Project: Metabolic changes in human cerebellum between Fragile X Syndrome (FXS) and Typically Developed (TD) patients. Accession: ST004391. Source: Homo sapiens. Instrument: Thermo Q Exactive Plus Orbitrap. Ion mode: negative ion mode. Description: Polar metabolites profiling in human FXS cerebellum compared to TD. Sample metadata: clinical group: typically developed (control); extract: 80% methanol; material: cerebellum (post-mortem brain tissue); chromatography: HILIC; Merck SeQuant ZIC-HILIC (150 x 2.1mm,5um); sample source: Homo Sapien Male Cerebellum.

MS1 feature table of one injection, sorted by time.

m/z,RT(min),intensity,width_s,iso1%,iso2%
291.944,10.82,2.2e4,9,-,-
146.965,10.84,8.6e4,26,-,-
166.974,10.84,7.0e4,10,-,-
116.923,10.84,3.2e4,6,-,-
115.050,10.84,2.9e4,63,-,-
124.050,10.84,2.6e4,6,-,-
147.027,10.84,2.3e4,28,-,-
202.890,10.84,2.3e4,21,-,-
120.065,10.86,1.2e5,13,-,-
116.931,10.86,8.3e4,18,-,-
96.959,10.89,1.4e5,12,-,-
138.940,10.91,2.2e4,32,-,-
275.089,10.93,4.4e4,12,9,-
261.073,11.01,8.1e4,13,15,-
243.062,11.01,3.1e4,8,-,-
129.055,11.03,1.7e5,25,-,-
116.930,11.03,8.0e4,10,-,-
210.882,11.03,4.1e4,13,-,-
197.154,11.03,2.7e4,28,-,-
144.915,11.03,2.6e4,48,-,-
199.850,11.03,2.2e4,16,-,-
197.894,11.03,2.2e4,15,-,-
138.969,11.06,8.6e4,6,-,-
170.889,11.06,7.9e4,13,-,-
296.820,11.06,3.8e4,6,27,-
250.837,11.06,3.6e4,7,-,-
229.046,11.06,2.3e4,10,-,-
294.831,11.06,1.6e5,9,31,7
217.854,11.08,1.4e5,13,-,-
216.909,11.08,1.3e5,9,-,-
194.927,11.08,9.8e4,9,-,-
98.955,11.08,8.2e4,12,-,-
214.859,11.08,7.2e4,13,-,-
134.915,11.08,4.6e4,13,-,-
442.017,11.08,4.5e4,12,11,-
214.870,11.08,4.1e4,10,-,-
172.885,11.08,4.0e4,13,-,-
174.908,11.08,4.0e4,10,-,-
197.885,11.08,3.9e4,9,-,-
218.852,11.08,3.8e4,13,-,-
114.055,11.08,2.6e4,78,-,-
308.048,11.08,2.3e4,13,-,-
133.065,11.08,2.2e4,32,-,-
247.057,11.09,6.8e4,10,12,-
337.797,11.09,3.1e4,12,-,-
316.779,11.09,2.5e4,7,-,-
118.941,11.11,2.1e5,12,-,-
143.915,11.11,1.8e5,106,-,-
143.070,11.11,1.6e5,287,-,-
161.913,11.11,1.5e5,149,-,-
158.934,11.11,6.4e4,13,-,-
91.029,11.11,6.0e4,10,-,-
236.878,11.11,4.3e4,12,-,-
340.796,11.11,4.1e4,13,24,-
116.923,11.11,3.1e4,7,-,-
232.883,11.11,3.0e4,6,-,-
250.847,11.11,3.0e4,9,-,-
334.798,11.11,2.9e4,16,-,-
338.795,11.11,2.9e4,15,-,-
224.906,11.11,2.2e4,11,-,-
109.040,11.13,2.2e5,13,-,-
157.086,11.13,1.6e5,63,-,-
87.044,11.13,1.4e5,208,-,-
132.056,11.13,1.2e5,12,-,-
136.050,11.13,5.9e4,10,-,-
168.102,11.13,3.9e4,41,-,-
182.854,11.13,2.3e4,69,-,-
83.013,11.13,2.2e4,12,-,-
97.028,11.15,3.2e4,21,-,-
100.003,11.15,2.5e4,44,-,-
115.039,11.18,2.0e5,53,-,-
129.055,11.18,1.7e5,93,-,-
123.044,11.18,1.2e5,128,12,-
141.055,11.18,2.8e4,44,-,-
183.102,11.18,2.3e4,82,-,-
120.065,11.20,1.6e5,45,-,-
173.008,11.20,5.9e4,12,-,-
164.863,11.20,3.1e4,50,-,-
78.958,11.23,1.7e5,7,-,-
101.059,11.23,1.5e5,6,-,-
155.070,11.23,4.0e4,10,-,-
174.917,11.23,2.3e4,12,-,-
116.034,11.23,2.1e4,6,-,-
148.051,11.25,8.9e4,6,-,-
122.035,11.25,7.7e4,6,-,-
116.930,11.25,6.8e4,6,-,-
105.045,11.25,5.7e4,12,-,-
121.051,11.25,5.5e4,6,-,-
136.918,11.25,4.8e4,72,-,-
160.051,11.25,3.7e4,6,-,-
187.061,11.25,3.3e4,7,-,-
151.039,11.25,2.8e4,35,-,-
138.019,11.25,2.6e4,29,-,-
124.039,11.25,2.5e4,6,-,-
146.071,11.25,2.5e4,6,-,-
96.976,11.25,2.4e4,48,-,-
171.897,11.25,2.4e4,6,-,-
147.027,11.25,2.1e4,9,-,-
99.044,11.28,3.1e4,12,-,-
130.925,11.28,2.2e4,31,-,-
